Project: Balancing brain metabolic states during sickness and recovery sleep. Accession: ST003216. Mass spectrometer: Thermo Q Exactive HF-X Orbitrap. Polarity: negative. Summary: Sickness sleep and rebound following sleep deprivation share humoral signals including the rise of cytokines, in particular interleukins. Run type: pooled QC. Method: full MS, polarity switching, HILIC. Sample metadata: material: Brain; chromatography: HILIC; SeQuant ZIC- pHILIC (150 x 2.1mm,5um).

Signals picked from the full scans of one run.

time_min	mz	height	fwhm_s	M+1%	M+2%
6.95	256.0593	1.7e6	17	8	33
6.95	212.0234	4.3e5	8	-	-
6.95	153.0305	3.4e5	10	-	-
6.97	73.0294	1.7e6	19	-	-
6.97	174.9566	1.6e6	7	-	-
6.97	312.9083	9.5e5	24	21	41
6.97	189.0404	7.0e5	8	-	-
6.99	196.0648	2.9e6	14	6	-
6.99	181.0288	2.2e6	8	5	4
6.99	210.9316	2.0e6	14	-	-
6.99	142.9985	1.5e6	8	-	-
6.99	330.9188	1.1e6	23	24	47
6.99	96.9773	8.5e5	58	-	-
6.99	258.9209	8.0e5	23	-	-
6.99	286.9119	7.7e5	17	-	-
6.99	178.0542	5.3e5	33	-	-
6.99	232.9246	5.1e5	27	-	-
6.99	134.8647	3.9e5	29	-	-
6.99	198.9543	3.8e5	41	-	-
6.99	188.0928	3.6e5	39	-	-
6.99	108.9018	3.0e5	24	-	-
7.01	92.9280	1.4e6	18	-	-
7.01	171.1390	1.3e6	11	-	-
7.01	215.0328	1.2e6	20	6	-
7.01	293.9971	4.2e5	25	-	-
7.01	276.9315	4.0e5	20	-	-
7.01	211.0393	4.0e5	9	-	-
7.01	329.9225	2.9e5	18	-	-
7.03	209.9341	4.5e5	21	17	46
7.03	96.9624	4.1e5	10	-	-
7.05	174.9566	1.8e6	18	-	-
7.05	130.9571	1.0e6	9	-	-
7.05	70.9460	8.6e5	14	-	-
7.05	117.0192	8.0e5	113	-	-
7.05	189.0040	7.9e5	35	-	-
7.05	72.9431	7.5e5	14	-	-
7.05	97.9730	5.3e5	19	-	-
7.05	132.0301	4.4e5	8	-	-
7.05	158.0458	2.9e5	11	-	-
7.07	317.0989	4.5e6	8	14	-
7.07	269.0546	8.3e5	8	-	-
7.07	112.9855	6.6e5	161	-	-
7.07	217.0297	4.2e5	15	12	-
7.07	139.0164	3.7e5	7	-	-
7.07	132.9542	3.5e5	11	-	-
7.09	147.0298	3.2e6	29	-	-
7.09	142.9985	2.2e6	6	4	-
7.09	87.0087	1.8e6	12	-	-
7.09	294.9933	1.5e6	27	7	-
7.09	252.0659	1.3e6	10	9	5
7.09	99.0086	1.0e6	30	-	-
7.09	132.8677	6.8e5	33	-	-
7.09	192.0877	6.2e5	7	-	-
7.09	185.0221	3.5e5	10	-	-
7.10	122.0854	4.4e6	6	-	-
7.10	115.0764	4.0e6	8	-	-
7.10	101.0607	3.8e6	8	-	-
7.10	143.1076	2.9e6	10	-	-
7.10	226.0124	1.8e6	17	8	29
7.10	111.0087	1.7e6	51	-	-
7.10	145.0141	1.0e6	18	6	-
7.10	197.8079	1.0e6	5	-	-
7.10	134.8946	9.4e5	26	-	-
7.10	187.0378	8.4e5	7	-	-
7.14	151.0610	8.6e5	5	-	-
7.16	157.1233	4.3e6	14	-	-
7.16	129.0920	2.3e6	21	-	-
7.20	333.0956	6.5e5	11	12	-
7.20	94.9900	3.2e5	11	-	-
7.24	115.0764	4.4e6	9	-	-
7.24	138.0196	3.5e6	18	-	-
7.24	151.0611	1.5e6	6	5	-
7.24	152.9957	7.9e5	9	-	-
7.26	287.0520	1.4e6	10	9	-
7.26	111.0199	9.1e5	10	-	-
7.27	120.0698	2.0e6	5	-	-
7.27	73.0295	2.0e6	11	-	-
7.29	89.0244	1.3e6	11	5	-
7.29	209.0302	9.9e5	35	-	-
7.29	165.0405	9.3e5	64	-	-
7.29	101.0243	7.7e5	28	-	-
7.29	139.9844	5.1e5	3	-	-
7.31	115.0763	4.5e6	5	-	-
7.31	101.0607	4.1e6	17	-	-
7.31	93.0345	4.1e6	17	-	-
7.31	219.1753	3.3e6	168	-	-
7.31	129.0920	2.4e6	9	-	-
7.31	76.9700	9.0e5	26	-	-
7.31	93.0013	7.3e5	8	-	-
7.31	151.0400	6.9e5	90	-	-
7.31	185.0124	3.7e5	8	-	-
7.33	123.9019	5.0e5	64	-	-
7.35	107.0362	3.1e6	8	-	-
7.35	132.0566	1.2e6	8	-	-
7.35	106.0410	1.0e6	5	-	-
7.35	109.0406	8.2e5	5	-	-
7.35	91.0301	3.8e5	7	-	-
7.37	114.0560	4.2e6	10	6	-
7.37	120.0698	3.1e6	8	-	-
7.37	123.0451	4.0e5	10	-	-
7.39	139.9845	1.9e6	7	-	-
7.41	129.0920	2.5e6	5	-	-
7.42	115.0764	4.4e6	8	-	-
7.42	211.0013	3.3e6	9	5	2
7.42	143.1076	3.2e6	29	-	-
7.42	165.0404	2.5e6	15	-	-
7.42	166.9936	1.5e6	150	3	-
7.42	173.0090	9.7e5	9	-	-
7.42	76.9700	8.6e5	9	-	-
7.44	165.0193	1.7e6	11	7	-
7.46	157.1233	4.3e6	5	-	-
7.46	209.0302	1.4e6	10	-	-
7.46	93.0013	7.6e5	7	-	-
7.46	94.9901	7.0e5	11	-	-
7.46	78.9590	4.5e5	65	-	-
7.48	121.0294	4.4e6	12	-	-
7.48	138.0196	3.5e6	9	-	-
7.48	129.0920	2.3e6	5	-	-
7.48	174.9566	2.2e6	23	-	-
7.48	73.0295	1.9e6	19	-	-
7.48	172.9578	1.1e6	31	-	-
7.50	111.0087	1.8e6	29	-	-
7.50	336.8983	3.6e5	70	-	-
7.52	115.0400	8.4e5	12	-	-
7.54	115.0763	4.4e6	6	-	-
7.54	129.0920	2.3e6	5	-	-
7.54	197.0220	1.5e6	8	5	-
7.54	99.0087	6.6e5	9	-	-
7.54	116.9284	4.7e5	63	-	-
7.56	147.0298	4.4e6	17	-	-
7.56	167.0210	3.6e6	10	6	-
7.56	173.0090	9.2e5	7	-	-
7.58	89.0244	1.2e6	37	-	-
7.58	185.0124	1.2e6	10	4	-
7.58	78.9590	4.3e5	11	-	-
7.59	282.0843	2.9e6	10	9	-
7.59	222.0982	1.5e6	6	-	-
7.59	361.0072	4.3e5	14	-	-
7.61	190.0937	1.0e6	3	-	-
7.63	76.9700	8.5e5	9	-	-
7.65	138.0196	3.6e6	8	-	-
7.65	96.9696	2.7e6	26	-	-
7.65	107.0362	1.4e6	5	-	-
7.65	93.0013	7.5e5	12	-	-
7.65	151.0399	7.2e5	8	-	-
7.65	179.0560	4.2e5	24	-	-
7.65	132.0566	4.0e5	6	-	-
7.67	106.0410	4.6e5	7	-	-
7.67	160.0978	4.5e5	11	-	-
7.69	143.1076	3.1e6	6	-	-
7.69	222.0982	2.7e6	9	9	-
7.69	129.0920	2.2e6	8	-	-
7.69	101.0243	1.5e6	28	5	-
7.71	101.0607	4.0e6	9	-	-
7.71	171.1390	1.5e6	51	-	-
7.73	111.0087	2.0e6	8	-	-
7.73	173.0090	1.4e6	14	-	-
7.73	351.1990	8.7e5	8	-	-
7.73	156.9460	8.2e5	37	-	-
7.73	343.1784	6.9e5	8	17	-
7.73	341.1716	6.6e5	8	17	-
7.73	220.1468	4.8e5	16	-	-
7.73	437.0701	4.7e5	9	-	-
7.73	94.9790	3.5e5	6	-	-
7.74	159.0774	1.5e6	8	7	-
7.74	142.9985	1.3e6	28	-	-
7.74	189.0905	7.0e5	9	-	-
7.74	393.1612	6.8e5	11	16	28
7.74	391.1545	6.7e5	10	18	30
7.76	93.0345	4.0e6	23	-	-
7.76	128.0352	2.5e6	64	-	-
7.76	73.0294	2.0e6	12	-	-
7.76	115.0400	8.6e5	10	-	-
7.76	195.0509	8.5e5	4	-	-
7.76	401.1816	8.3e5	10	-	-
7.76	254.0154	4.9e5	35	-	-
7.76	78.9590	4.9e5	9	-	-
7.80	226.9964	1.8e6	5	-	-
7.80	132.0566	7.8e5	6	-	-
7.80	106.0410	7.2e5	6	-	-
7.80	228.9933	6.9e5	5	-	-
7.80	109.0406	5.3e5	5	-	-
7.84	99.0087	8.0e5	14	-	-
7.86	101.0607	4.1e6	20	-	-
7.86	195.0509	2.6e6	8	5	-
7.86	128.0353	2.4e6	9	-	-
7.86	73.0295	2.0e6	12	-	-
7.86	390.9814	3.4e5	21	-	-
7.88	115.0400	8.1e5	18	-	-
7.90	181.0717	2.9e6	5	-	-
7.91	87.0087	4.3e6	30	-	-
7.91	165.0405	1.6e6	14	-	-
7.91	157.0366	1.0e6	10	-	-
7.91	76.9700	7.8e5	26	-	-
7.91	174.0169	6.8e5	8	-	-
7.91	96.9773	6.3e5	73	-	-
7.93	130.0225	7.0e5	103	-	-
7.95	121.0294	3.9e6	9	-	-
7.95	173.0091	1.1e6	29	-	-
7.95	99.0087	9.4e5	9	-	-
7.95	363.0229	3.0e5	9	-	-
7.97	174.9566	3.1e6	32	-	-
7.97	129.0920	2.3e6	11	-	-
7.97	117.0193	6.4e5	7	-	-
7.97	105.9359	3.9e5	64	-	-
7.99	128.0353	2.5e6	23	-	-
7.99	383.0467	1.4e6	46	14	-
7.99	85.0295	1.3e6	133	-	-
7.99	173.0931	1.1e6	10	6	-
7.99	145.0142	8.5e5	28	-	-
8.01	93.0345	4.2e6	26	-	-
8.01	138.0196	3.7e6	19	-	-
8.01	175.0247	2.1e6	9	-	-
8.01	171.1390	1.5e6	12	-	-
8.03	107.0363	4.7e5	5	-	-
8.03	348.0870	3.1e5	11	20	-
8.05	157.1233	4.4e6	9	-	-
8.05	156.9460	9.6e5	10	-	-
8.05	71.0138	5.6e5	7	-	-
8.06	138.0196	3.6e6	7	-	-
8.06	174.9566	3.4e6	9	-	-
8.06	129.0920	2.4e6	10	-	-
8.06	401.0572	1.1e6	27	-	-
8.06	101.0243	9.9e5	18	-	-
8.06	617.2053	6.3e5	8	28	-
8.06	518.1363	4.0e5	9	20	-
8.06	170.0458	4.0e5	10	-	-
8.08	500.1259	8.7e5	11	17	-
8.08	320.0921	4.3e5	11	-	-
8.08	519.1866	4.3e5	10	20	-
8.08	330.0806	3.0e5	10	-	-
8.10	290.0881	1.3e6	9	10	-
8.12	165.0404	3.2e6	18	4	-
8.16	157.1233	4.4e6	7	-	-
8.16	174.0169	4.1e6	8	-	-
8.16	143.1076	3.1e6	8	-	-
8.16	111.0087	2.6e6	39	5	-
8.16	333.0497	3.9e5	12	-	-
8.18	101.0607	4.0e6	9	-	-
8.18	95.9801	8.8e5	60	-	-
8.18	93.0013	8.0e5	33	-	-
8.18	102.0196	3.7e5	55	-	-
8.18	347.1029	3.6e5	19	-	-
8.22	190.0357	9.9e5	48	8	-
8.22	83.0138	4.6e5	70	-	-
8.23	157.1233	4.5e6	8	-	-
8.25	93.0345	4.0e6	3	-	-
8.25	99.0087	1.1e6	27	-	-
8.25	117.0192	7.4e5	35	-	-
8.25	106.0410	5.8e5	5	-	-
8.27	115.0763	4.5e6	4	-	-
8.27	174.9568	3.5e6	7	-	-
8.27	143.1076	3.1e6	8	-	-
8.29	121.0294	4.3e6	15	-	-
8.29	209.0302	2.5e6	60	-	-
8.29	165.0404	2.2e6	13	-	-
8.29	156.9460	1.3e6	10	-	-
8.29	124.0070	1.3e6	7	-	-
8.29	112.9879	9.1e5	50	-	-
8.29	172.9008	6.6e5	76	-	-
8.29	174.8989	6.2e5	18	-	-
8.29	356.9759	3.8e5	13	-	-
8.31	101.0607	4.2e6	8	-	-
8.31	219.1754	3.5e6	107	-	-
8.31	175.0198	3.1e6	6	7	-
8.31	87.0451	3.1e6	32	-	-
8.31	373.0388	2.2e6	8	30	61
8.31	73.0294	2.1e6	16	-	-
8.31	118.0508	1.8e6	4	-	-
8.31	350.9309	1.0e6	9	-	-
8.31	151.0399	8.6e5	169	-	-
8.31	386.1127	6.9e5	10	20	-
8.31	423.0953	6.8e5	9	-	-
8.31	234.9234	6.2e5	41	-	-
8.31	372.0310	4.9e5	7	-	-
8.31	288.1201	4.0e5	8	-	-
8.31	350.9888	3.3e5	8	-	-
8.33	93.0345	3.8e6	6	-	-
8.33	253.0021	1.6e6	9	-	-
8.33	365.0360	1.1e6	11	-	-
8.33	348.9329	1.1e6	8	-	-
8.33	115.0399	9.4e5	102	-	-
8.33	421.0796	8.8e5	9	13	-
8.33	572.0803	5.0e5	8	-	-
8.33	234.9915	4.7e5	9	-	-
8.33	389.0129	3.1e5	8	-	-
8.35	96.9696	2.5e6	48	-	-
8.35	129.0920	2.3e6	7	-	-
8.35	135.0298	1.4e6	13	-	-
8.35	106.0410	1.0e6	3	-	-
8.35	171.0671	6.9e5	6	-	-
8.35	163.0622	5.4e5	4	-	-
8.35	437.0198	5.2e5	8	-	-
8.35	98.9668	5.1e5	4	-	-
8.35	159.0671	4.8e5	4	-	-
8.35	157.0513	4.7e5	4	-	-
8.35	278.9984	4.4e5	16	-	-
8.35	263.0707	4.0e5	8	-	-
8.35	86.0009	3.5e5	16	-	-
8.36	350.0490	1.2e6	11	-	-
8.36	393.0483	9.5e5	11	-	-
8.36	322.0213	9.1e5	7	-	-
8.36	201.0212	4.8e5	10	-	-
8.36	321.0136	4.1e5	7	-	-
8.36	127.0036	3.7e5	11	-	-
8.36	375.0024	3.1e5	7	-	-
8.38	115.0763	4.4e6	9	-	-
8.38	93.0345	3.9e6	8	-	-
8.38	358.0463	3.1e6	11	15	51
8.38	271.0039	1.8e6	6	-	-
8.38	335.0952	1.6e6	7	-	-
8.38	123.0614	1.4e6	9	-	-
8.38	166.9936	1.4e6	24	-	-
8.38	89.0244	1.3e6	35	-	-
8.38	113.0243	1.0e6	29	-	-
8.38	71.0138	7.8e5	20	-	-
8.38	220.1468	5.4e5	34	-	-
8.38	174.3523	5.3e5	7	-	-
8.38	175.7009	5.1e5	7	-	-
8.38	286.9777	3.4e5	6	-	-
8.38	74.9907	2.9e5	99	-	-
8.40	171.1390	1.8e6	82	-	-
8.40	79.9572	1.4e6	7	-	-
8.40	101.0243	1.1e6	84	-	-
8.40	301.0427	6.6e5	12	-	-
8.40	302.0352	4.7e5	11	-	-
8.40	175.0165	4.6e5	10	-	-
8.40	257.0068	3.7e5	11	-	-
8.42	283.2641	4.5e6	4	18	-
8.42	256.2362	3.3e6	4	-	-
8.42	175.0290	2.9e6	11	-	-
8.42	175.0063	2.7e6	10	7	-
8.42	171.0063	1.5e6	4	-	-
8.42	227.2015	1.3e6	4	-	-
8.42	126.0112	8.8e5	4	-	-
8.42	299.0536	8.1e5	9	-	-
8.42	241.2173	4.6e5	8	-	-
8.42	94.9902	4.2e5	7	-	-
8.42	174.9832	3.8e5	8	-	-
8.44	138.0195	3.8e6	12	-	-
8.44	143.1076	3.6e6	20	-	-
8.44	175.0440	1.4e6	6	-	-
8.46	121.0295	4.1e6	12	-	-
8.48	93.0345	4.2e6	7	-	-
8.48	80.9650	4.1e5	8	-	-
8.48	189.0880	3.3e5	7	-	-
8.50	128.0351	2.6e6	23	-	-
8.50	501.0470	6.9e5	12	-	-
8.50	363.0740	4.5e5	8	-	-
8.50	626.0617	4.1e5	11	-	-
8.53	111.9471	2.4e6	10	-	-
8.53	78.9589	1.7e6	7	11	-
8.53	624.0664	1.3e6	13	-	-
8.53	874.0967	8.2e5	10	42	22
8.53	250.0214	7.1e5	10	-	-
8.53	374.0364	4.7e5	8	-	-
8.55	115.0763	4.2e6	4	-	-
8.55	101.0607	4.1e6	3	-	-
8.55	499.0514	4.1e6	11	9	-
8.55	749.0817	1.1e6	12	-	-
8.55	81.9531	9.5e5	9	-	-
8.55	106.9807	9.0e5	11	-	-
8.55	80.9651	5.9e5	6	-	-
8.57	125.0043	3.4e6	10	-	-
8.57	506.1248	1.4e6	9	17	-
8.57	230.0196	5.4e5	8	-	-
8.57	316.0342	4.4e5	12	-	-
8.57	126.9999	3.0e5	10	-	-
8.59	124.4103	9.3e5	6	-	-
8.59	123.6061	9.0e5	7	-	-
8.59	76.9700	8.2e5	34	-	-
8.59	631.1400	8.0e5	9	-	-
8.59	428.1089	4.1e5	6	-	-
8.59	249.0297	3.7e5	9	-	-
8.59	756.1543	3.7e5	9	-	-
8.59	139.0229	3.3e5	48	-	-
8.61	226.0485	4.3e6	9	7	-
8.61	130.0620	3.6e6	3	-	-
8.61	78.9590	2.6e6	8	-	-
8.61	181.0270	1.3e6	9	-	-
8.61	152.9957	1.2e6	9	-	-
8.61	125.0007	1.2e6	8	-	-
8.61	242.0799	9.8e5	9	-	-
8.61	167.0114	5.4e5	9	-	-
8.61	254.0339	4.3e5	12	-	-
8.63	124.0187	3.8e6	6	-	-
8.63	93.0345	3.8e6	7	-	-
8.63	87.0451	3.1e6	7	-	-
8.63	129.0919	2.6e6	15	-	-
8.64	304.0706	1.3e6	13	11	-
8.64	505.1065	3.2e5	4	-	-
8.66	115.0763	4.4e6	10	-	-
8.66	179.0560	7.5e5	28	-	-
8.66	511.1608	3.5e5	4	-	-
8.68	471.0704	3.2e6	7	15	-
8.68	387.1650	2.8e6	7	14	-
8.68	195.0509	2.0e6	10	11	-
8.68	89.0243	1.3e6	51	-	-
8.70	87.0451	2.8e6	6	-	-
8.70	255.0768	3.8e5	7	-	-
